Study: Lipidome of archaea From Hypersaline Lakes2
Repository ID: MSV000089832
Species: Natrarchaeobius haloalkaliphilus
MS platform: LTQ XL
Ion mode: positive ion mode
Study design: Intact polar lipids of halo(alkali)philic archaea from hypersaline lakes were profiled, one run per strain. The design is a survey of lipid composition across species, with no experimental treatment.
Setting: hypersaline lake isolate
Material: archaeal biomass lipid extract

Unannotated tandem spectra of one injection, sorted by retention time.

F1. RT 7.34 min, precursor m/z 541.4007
Dominant [>70%] at m/z 175.124 233.150 291.194.
Major [30-70%] at m/z 117.153 309.275 349.198 367.297 483.348.
Minor [10-30%] at m/z 115.157 234.243 251.310 407.306 425.352 484.458.
Trace [<10%] at m/z 173.184 176.224 292.162 350.351 368.379 465.406 521.455 523.520.

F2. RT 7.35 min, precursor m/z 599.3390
Dominant [>70%] at m/z 175.166 233.144 291.149 349.121.
Major [30-70%] at m/z 367.438 407.198 541.501.
Minor [10-30%] at m/z 234.164 309.384 350.275 425.473 465.147 483.413.
Trace [<10%] at m/z 159.191 173.180 176.198 231.141 292.142 408.193 542.537 579.586 581.505.

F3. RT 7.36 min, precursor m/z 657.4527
Dominant [>70%] at m/z 175.193 233.139 291.160 599.538.
Major [30-70%] at m/z 309.312 349.177 367.335 407.188 425.415 465.219.
Minor [10-30%] at m/z 231.100 483.389 523.405 541.422 600.571 639.709.
Trace [<10%] at m/z 229.238 408.244 443.462 581.127 638.834 655.632.

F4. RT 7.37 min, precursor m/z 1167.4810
Dominant [>70%] at m/z 1164.779.
Major [30-70%] at m/z 523.138 1129.898 1147.310.
Minor [10-30%] at m/z 291.227 407.277 443.941 561.381 648.006 732.755 748.748 788.603 806.758 822.652 946.741 1023.975 1130.675 1131.659 1132.593 1150.616 1151.405 1165.813.

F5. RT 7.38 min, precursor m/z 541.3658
Dominant [>70%] at m/z 175.113 233.186 291.152.
Major [30-70%] at m/z 117.117 309.267 349.192 367.255 483.304.
Minor [10-30%] at m/z 159.136 251.253 407.172 425.354.
Trace [<10%] at m/z 115.093 173.035 231.192 234.270 292.255 310.273 350.336 426.466 465.447 484.385.

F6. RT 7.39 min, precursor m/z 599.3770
Dominant [>70%] at m/z 175.162 233.207 291.144 349.134.
Major [30-70%] at m/z 407.168 541.521.
Minor [10-30%] at m/z 176.216 367.349 425.483 465.213 483.402.
Trace [<10%] at m/z 173.055 231.257 234.260 251.262 292.214 299.230 350.250 484.367 523.226 542.499 581.520.

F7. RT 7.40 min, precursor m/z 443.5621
Dominant [>70%] at m/z 425.293.
Minor [10-30%] at m/z 195.132 229.135 426.269 441.414.
Trace [<10%] at m/z 129.118 133.139 175.052 211.188 215.214 230.224 297.282 339.360 340.370 357.331 384.439 385.438 397.443 406.322 407.460 423.679 427.417.

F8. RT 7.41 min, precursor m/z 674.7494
Dominant [>70%] at m/z 657.501.
Major [30-70%] at m/z 658.467.
Minor [10-30%] at m/z 656.868.
Trace [<10%] at m/z 175.192 233.100 291.083 347.243 349.117 367.437 368.428 407.120 425.417 465.256 599.421 600.286 637.550 638.557 639.568 654.713 655.558 664.121 672.523.

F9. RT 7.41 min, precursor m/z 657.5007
Dominant [>70%] at m/z 175.193 233.277 291.243 349.347 407.259 599.374.
Major [30-70%] at m/z 367.283 465.432 483.422.
Minor [10-30%] at m/z 176.188 309.301 408.195 425.376 523.280 600.585 638.864.
Trace [<10%] at m/z 229.227 251.102 443.461 541.082 541.700 581.659.

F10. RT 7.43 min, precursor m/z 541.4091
Dominant [>70%] at m/z 175.171 233.050 291.100.
Major [30-70%] at m/z 309.372 349.105 367.297 483.424.
Minor [10-30%] at m/z 117.131 234.178 251.273 407.179 484.539.
Trace [<10%] at m/z 115.116 173.198 176.194 177.207 230.970 292.117 350.311 368.402 465.296 523.455.

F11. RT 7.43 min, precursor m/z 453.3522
Dominant [>70%] at m/z 435.462.
Major [30-70%] at m/z 417.349.
Minor [10-30%] at m/z 436.426.
Trace [<10%] at m/z 123.099 157.184 177.205 209.164 221.231 223.261 241.209 275.302 293.320 319.277 321.233 343.314 359.389 361.385 377.443 418.480 433.422 437.230 451.368.

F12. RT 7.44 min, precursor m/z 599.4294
Dominant [>70%] at m/z 175.167 233.105 291.189.
Major [30-70%] at m/z 309.248 349.013 367.345 407.080 425.397 541.432.
Minor [10-30%] at m/z 251.195 292.305 465.322 483.500 542.625.
Trace [<10%] at m/z 173.226 234.257 350.006 368.384 408.172 579.557 580.749 581.606.

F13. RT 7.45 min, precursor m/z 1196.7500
Dominant [>70%] at m/z 1193.821 1194.676.
Major [30-70%] at m/z 841.233 1161.045 1179.763.
Minor [10-30%] at m/z 291.017 465.678 502.933 672.602 690.465 730.721 731.494 735.142 788.647 842.243 962.811 981.642 1158.386 1159.893 1161.855 1176.754 1178.372.

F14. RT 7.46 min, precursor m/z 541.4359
Dominant [>70%] at m/z 175.160 233.140 291.177.
Major [30-70%] at m/z 349.221 483.339.
Minor [10-30%] at m/z 234.280 251.220 309.281 350.253 367.239 407.179 425.475 484.479.
Trace [<10%] at m/z 159.102 173.165 176.178 231.220 292.238 310.325 426.415 465.306 523.306.

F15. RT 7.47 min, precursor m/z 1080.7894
Dominant [>70%] at m/z 1077.979 1078.920.
Major [30-70%] at m/z 233.229 291.305 348.811 357.845 676.643 1043.773 1044.662 1060.805 1063.589 1064.546.
Minor [10-30%] at m/z 241.854 319.967 465.240 474.048 662.872 743.311 947.183 1021.895 1045.606 1062.658.

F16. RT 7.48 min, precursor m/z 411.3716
Dominant [>70%] at m/z 393.405.
Major [30-70%] at m/z 271.201 391.441 392.379 394.487.
Minor [10-30%] at m/z 349.405 350.310 351.330 375.360 395.442 409.356.
Trace [<10%] at m/z 209.229 231.093 241.247 269.224 281.269 325.308 339.333 352.418 353.215 357.240 368.437.

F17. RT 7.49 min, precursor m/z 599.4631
Dominant [>70%] at m/z 175.078 233.291.
Major [30-70%] at m/z 291.227 349.180 367.327 407.300 541.450.
Minor [10-30%] at m/z 234.284 309.255 425.282 465.401 483.429 542.457 580.951.
Trace [<10%] at m/z 176.162 231.192 251.303 350.288 368.113 408.306 579.563 582.090.

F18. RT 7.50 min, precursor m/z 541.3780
Dominant [>70%] at m/z 175.117 233.152 291.083.
Major [30-70%] at m/z 117.157 349.180 483.402.
Minor [10-30%] at m/z 350.205 407.190 425.283 484.453.
Trace [<10%] at m/z 115.155 117.967 176.203 231.045 234.250 289.037 292.223 368.441 408.367 465.539 522.715 523.516.

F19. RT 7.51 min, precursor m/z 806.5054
Dominant [>70%] at m/z 789.210.
Major [30-70%] at m/z 326.996 498.767.
Minor [10-30%] at m/z 240.907 412.813 431.250 445.193 531.186 584.969 670.960 703.113 788.582 790.290.
Trace [<10%] at m/z 326.309 345.186 359.104 411.930 500.022 517.213 585.935 617.307 787.538.

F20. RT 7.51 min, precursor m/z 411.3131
Dominant [>70%] at m/z 393.372.
Major [30-70%] at m/z 271.259 366.418 391.400 392.317 409.345.
Minor [10-30%] at m/z 349.378 377.334 394.384 395.201.
Trace [<10%] at m/z 173.211 263.270 283.140 301.318 315.246 351.355 353.438 365.660 367.264 375.407 376.350 382.680.

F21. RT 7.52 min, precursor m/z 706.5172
Dominant [>70%] at m/z 671.534.
Major [30-70%] at m/z 672.509 689.314.
Minor [10-30%] at m/z 690.504.
Trace [<10%] at m/z 429.448 443.453 657.487 669.619 687.450.

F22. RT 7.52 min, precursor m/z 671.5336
Dominant [>70%] at m/z 443.325 457.410.
Major [30-70%] at m/z 229.219.
Minor [10-30%] at m/z 215.185 429.414 444.426 458.420 475.370 511.352 567.322 571.567 585.361.
Trace [<10%] at m/z 143.142 283.330 353.413 357.177 425.364 430.368 553.297 572.457 621.481 639.566.

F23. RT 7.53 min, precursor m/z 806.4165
Dominant [>70%] at m/z 789.079.
Major [30-70%] at m/z 326.907 498.877 790.193.
Minor [10-30%] at m/z 241.115 412.889 445.172 531.177 584.971 671.153.
Trace [<10%] at m/z 328.071 345.184 359.181 431.188 498.177 499.941 517.252 586.002 617.273 703.262 771.516 787.466.

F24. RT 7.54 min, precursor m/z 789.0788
Dominant [>70%] at m/z 326.893 498.811 584.964.
Major [30-70%] at m/z 413.159 445.145 671.056 703.090.
Minor [10-30%] at m/z 241.164 273.012 431.198 496.981 517.225 531.158 584.360 603.437 617.144 670.374 756.881.
Trace [<10%] at m/z 345.302 359.209 425.466 771.302.

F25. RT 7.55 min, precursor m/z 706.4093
Dominant [>70%] at m/z 671.458.
Major [30-70%] at m/z 672.546 689.331.
Minor [10-30%] at m/z 690.392.
Trace [<10%] at m/z 443.381 657.487 669.430.

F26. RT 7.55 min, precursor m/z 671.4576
Dominant [>70%] at m/z 443.349 457.345.
Major [30-70%] at m/z 229.248.
Minor [10-30%] at m/z 429.412 444.314 458.420 585.470.
Trace [<10%] at m/z 143.169 211.158 215.271 261.215 283.349 297.336 357.187 425.408 475.422 511.464 553.446 567.468 571.398 633.721 639.526.

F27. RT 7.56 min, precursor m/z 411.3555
Dominant [>70%] at m/z 393.261.
Major [30-70%] at m/z 271.201 366.450 394.354.
Minor [10-30%] at m/z 375.374 391.434 392.346 395.433 409.300.
Trace [<10%] at m/z 281.325 313.363 321.036 323.368 335.348 351.320 365.284 368.736 373.185 374.443 376.653 377.462 381.440.

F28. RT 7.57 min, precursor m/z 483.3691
Dominant [>70%] at m/z 233.121.
Major [30-70%] at m/z 291.179 309.306 425.361.
Minor [10-30%] at m/z 115.149 251.154 349.274 367.277.
Trace [<10%] at m/z 173.189 176.198 234.166 252.234 292.169 310.301 368.297 407.398 426.274 463.522 464.279 465.347.

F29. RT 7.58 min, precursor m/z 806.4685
Dominant [>70%] at m/z 789.182.
Major [30-70%] at m/z 326.929 498.831.
Minor [10-30%] at m/z 240.940 412.862 445.198 584.985 670.945 703.241 790.271.
Trace [<10%] at m/z 345.171 359.245 413.933 431.221 500.069 517.222 531.214 586.092 617.227 672.000 704.226 787.570.

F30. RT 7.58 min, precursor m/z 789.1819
Dominant [>70%] at m/z 326.993 498.821 584.792.
Minor [10-30%] at m/z 240.888 359.315 431.273 445.296 531.156 617.164 670.476 671.177 703.240 757.311.
Trace [<10%] at m/z 273.289 345.144 413.748 499.960 603.417 704.251 753.371 769.622 770.704.

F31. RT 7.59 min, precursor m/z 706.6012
Dominant [>70%] at m/z 671.451.
Major [30-70%] at m/z 672.452 689.386.
Minor [10-30%] at m/z 690.480.
Trace [<10%] at m/z 443.504 657.444 687.488.

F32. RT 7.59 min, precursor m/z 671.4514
Dominant [>70%] at m/z 229.213 443.411 457.402.
Minor [10-30%] at m/z 429.403 444.475 458.504 511.366 571.472 585.546.
Trace [<10%] at m/z 215.229 297.364 353.257 425.436 430.254 475.316 476.423 553.358 567.367 568.405 586.499 621.519 639.532.

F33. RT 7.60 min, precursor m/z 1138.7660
Dominant [>70%] at m/z 350.425 1136.031.
Major [30-70%] at m/z 291.102 1101.510 1121.575.
Minor [10-30%] at m/z 233.052 415.938 465.455 502.779 540.113 714.869 730.886 788.065 788.925 821.663 1062.057 1084.472 1103.737 1118.539 1119.507 1120.452 1122.642.

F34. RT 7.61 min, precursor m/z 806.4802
Dominant [>70%] at m/z 789.165.
Major [30-70%] at m/z 326.909 498.929 790.205.
Minor [10-30%] at m/z 240.933 412.930 431.204 585.046 671.049 703.073.
Trace [<10%] at m/z 327.959 345.293 359.233 445.156 498.289 499.915 517.190 531.094 584.268 586.058 617.135 787.284.

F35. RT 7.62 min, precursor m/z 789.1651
Dominant [>70%] at m/z 326.856 412.888 498.865 585.074.
Major [30-70%] at m/z 241.019 671.094 703.039.
Minor [10-30%] at m/z 359.271 412.101 445.175 517.167 531.143 603.389 617.075 757.054 771.646.
Trace [<10%] at m/z 273.190 345.360 499.563 557.625 583.958 599.363.

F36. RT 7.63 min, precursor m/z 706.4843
Dominant [>70%] at m/z 671.440.
Major [30-70%] at m/z 672.501 689.409.
Minor [10-30%] at m/z 690.477.
Trace [<10%] at m/z 443.458 657.583 686.719 687.527.

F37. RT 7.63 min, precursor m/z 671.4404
Dominant [>70%] at m/z 229.186 443.301 457.424.
Minor [10-30%] at m/z 215.205 425.509 429.317 444.343 458.429 475.334 567.311 585.371.
Trace [<10%] at m/z 143.098 297.270 353.299 357.311 430.387 511.545 553.484 571.423 586.376 621.645 639.496.

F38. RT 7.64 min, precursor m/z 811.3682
Dominant [>70%] at m/z 725.429 793.575 809.615.
Major [30-70%] at m/z 255.282 453.392 467.277 539.367 553.313 625.335 639.436 775.487 792.460.
Minor [10-30%] at m/z 367.334 445.483 503.087 640.473 711.542 726.494 776.429 777.452 791.479 794.534.

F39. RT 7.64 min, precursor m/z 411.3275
Dominant [>70%] at m/z 393.298.
Minor [10-30%] at m/z 271.150 366.428 392.262 394.354.
Trace [<10%] at m/z 227.243 279.148 309.327 335.381 349.384 367.381 375.272 391.282 409.349.

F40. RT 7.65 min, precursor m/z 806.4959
Dominant [>70%] at m/z 789.132.
Minor [10-30%] at m/z 240.918 327.060 412.922 499.073 531.054 585.017 671.058 703.090 790.277.
Trace [<10%] at m/z 345.252 359.265 431.203 445.051 498.444 500.107 517.227 586.118 617.062 672.087 769.509 787.432.

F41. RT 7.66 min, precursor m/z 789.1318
Dominant [>70%] at m/z 498.699 584.883.
Major [30-70%] at m/z 326.827 412.777 670.925 703.131.
Minor [10-30%] at m/z 240.915 345.284 359.128 431.137 445.276 531.195 557.618 603.470 617.224 670.202 756.542 770.959.
Trace [<10%] at m/z 305.152 517.294 671.555 757.263.

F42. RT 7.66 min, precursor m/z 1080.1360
Dominant [>70%] at m/z 1077.711.
Major [30-70%] at m/z 1043.779 1045.184 1062.748 1063.740.
Minor [10-30%] at m/z 291.353 357.867 407.278 498.519 627.327 656.391 657.532 801.294 846.988 864.909 914.655 994.218 1042.075 1042.880 1059.944 1060.669 1061.531.

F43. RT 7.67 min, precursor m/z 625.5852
Dominant [>70%] at m/z 607.477 623.550.
Major [30-70%] at m/z 606.454 608.589 609.494.
Minor [10-30%] at m/z 456.811 491.566 550.535 565.405 588.504 589.541 590.560 591.502 605.485.
Trace [<10%] at m/z 295.183 333.365 453.276 509.511 551.481 587.645 610.595 614.506.

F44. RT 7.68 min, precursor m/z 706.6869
Dominant [>70%] at m/z 671.555.
Major [30-70%] at m/z 672.524 689.244.
Minor [10-30%] at m/z 690.379.
Trace [<10%] at m/z 443.448 657.552 669.607 687.627.

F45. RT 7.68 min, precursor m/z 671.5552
Dominant [>70%] at m/z 229.208 443.397 457.420.
Minor [10-30%] at m/z 215.178 425.392 429.477 458.421 475.383 511.372 567.232 571.514 585.469.
Trace [<10%] at m/z 179.169 197.178 230.288 430.354 444.389 553.382 554.371 586.532 621.334 639.370.

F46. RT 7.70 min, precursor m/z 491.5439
Dominant [>70%] at m/z 239.252.
Major [30-70%] at m/z 133.086.
Minor [10-30%] at m/z 177.072 341.346 385.338 447.466.
Trace [<10%] at m/z 134.096 169.145 195.225 221.106 240.297 342.348 386.334 403.486 448.468.

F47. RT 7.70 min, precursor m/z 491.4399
Dominant [>70%] at m/z 239.142.
Major [30-70%] at m/z 133.160.
Minor [10-30%] at m/z 177.193 341.280 385.287 447.455.
Trace [<10%] at m/z 151.125 169.149 195.205 221.167 240.169 253.286 297.224 342.419 386.282 403.451 448.526 457.378 471.476 473.366 475.306 489.446.

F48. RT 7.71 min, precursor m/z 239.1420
Dominant [>70%] at m/z 133.175.
Major [30-70%] at m/z 177.159.
Trace [<10%] at m/z 134.169 151.178 195.230.

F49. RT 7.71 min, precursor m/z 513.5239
Dominant [>70%] at m/z 494.515 511.508.
Major [30-70%] at m/z 495.362.
Minor [10-30%] at m/z 327.233 451.316 477.475 493.475 496.408 497.355.
Trace [<10%] at m/z 249.106 281.255 399.327 452.344 453.325 455.447 459.375 465.469 476.390 478.698 479.579 481.408 503.213.

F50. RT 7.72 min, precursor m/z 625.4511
Dominant [>70%] at m/z 606.551 607.554 623.456.
Major [30-70%] at m/z 605.555 608.591 609.606.
Minor [10-30%] at m/z 384.772 387.234 547.297 550.517 564.893 565.562 587.670 589.532 591.626 612.649 614.664.
Trace [<10%] at m/z 369.189 491.579 531.484 585.469 590.507.

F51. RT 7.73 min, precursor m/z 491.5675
Dominant [>70%] at m/z 239.125.
Major [30-70%] at m/z 133.100.
Minor [10-30%] at m/z 177.212 341.240 385.303 447.445.
Trace [<10%] at m/z 151.179 195.233 221.254 240.219 297.227 342.337 386.371 403.493.

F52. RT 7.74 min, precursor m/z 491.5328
Dominant [>70%] at m/z 239.124.
Major [30-70%] at m/z 133.057.
Minor [10-30%] at m/z 177.152 297.296 341.257 385.295 447.451.
Trace [<10%] at m/z 127.013 134.163 141.114 151.054 169.138 195.211 221.251 240.167 253.077 342.297 386.439 448.527 473.341 475.505.

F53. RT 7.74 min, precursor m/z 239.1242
Dominant [>70%] at m/z 133.171.
Minor [10-30%] at m/z 151.109 177.209.
Trace [<10%] at m/z 195.194 221.076.

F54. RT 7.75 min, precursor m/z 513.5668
Dominant [>70%] at m/z 494.553 511.491.
Major [30-70%] at m/z 495.497.
Minor [10-30%] at m/z 477.416 478.440 493.512 496.424 497.365.
Trace [<10%] at m/z 327.374 503.493.

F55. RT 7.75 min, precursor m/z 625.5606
Dominant [>70%] at m/z 607.478 623.519.
Major [30-70%] at m/z 605.622 606.551 609.332.
Minor [10-30%] at m/z 550.719 587.568 588.498 589.400 591.532 608.403 614.661.
Trace [<10%] at m/z 335.241 397.384 475.177 528.788 537.382 564.600 566.997 580.854 590.593 612.666.

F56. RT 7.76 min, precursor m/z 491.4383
Dominant [>70%] at m/z 239.209.
Major [30-70%] at m/z 133.076.
Minor [10-30%] at m/z 341.313 385.271.
Trace [<10%] at m/z 111.146 151.181 178.160 195.188 221.162 240.236 253.164 342.384 386.361 403.445 447.540.

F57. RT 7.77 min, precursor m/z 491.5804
Dominant [>70%] at m/z 239.248.
Major [30-70%] at m/z 133.082.
Minor [10-30%] at m/z 177.068 341.361 385.317 447.435.
Trace [<10%] at m/z 155.117 195.194 221.125 240.223 253.247 297.338 342.258 386.376 403.404 448.547 475.323.

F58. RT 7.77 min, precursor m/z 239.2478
Dominant [>70%] at m/z 133.123.
Minor [10-30%] at m/z 177.137.
Trace [<10%] at m/z 151.060 195.247 221.261.

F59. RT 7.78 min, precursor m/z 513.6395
Dominant [>70%] at m/z 494.539.
Major [30-70%] at m/z 511.449.
Trace [<10%] at m/z 493.508 497.322.

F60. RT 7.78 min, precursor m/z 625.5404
Dominant [>70%] at m/z 607.482 623.630.
Major [30-70%] at m/z 605.587 606.434 608.663 609.490.
Minor [10-30%] at m/z 368.430 547.122 565.556 588.258 589.530 591.417 612.805 614.675.
Trace [<10%] at m/z 277.316 281.266 373.989 497.336 547.987 550.887 563.548 564.687.
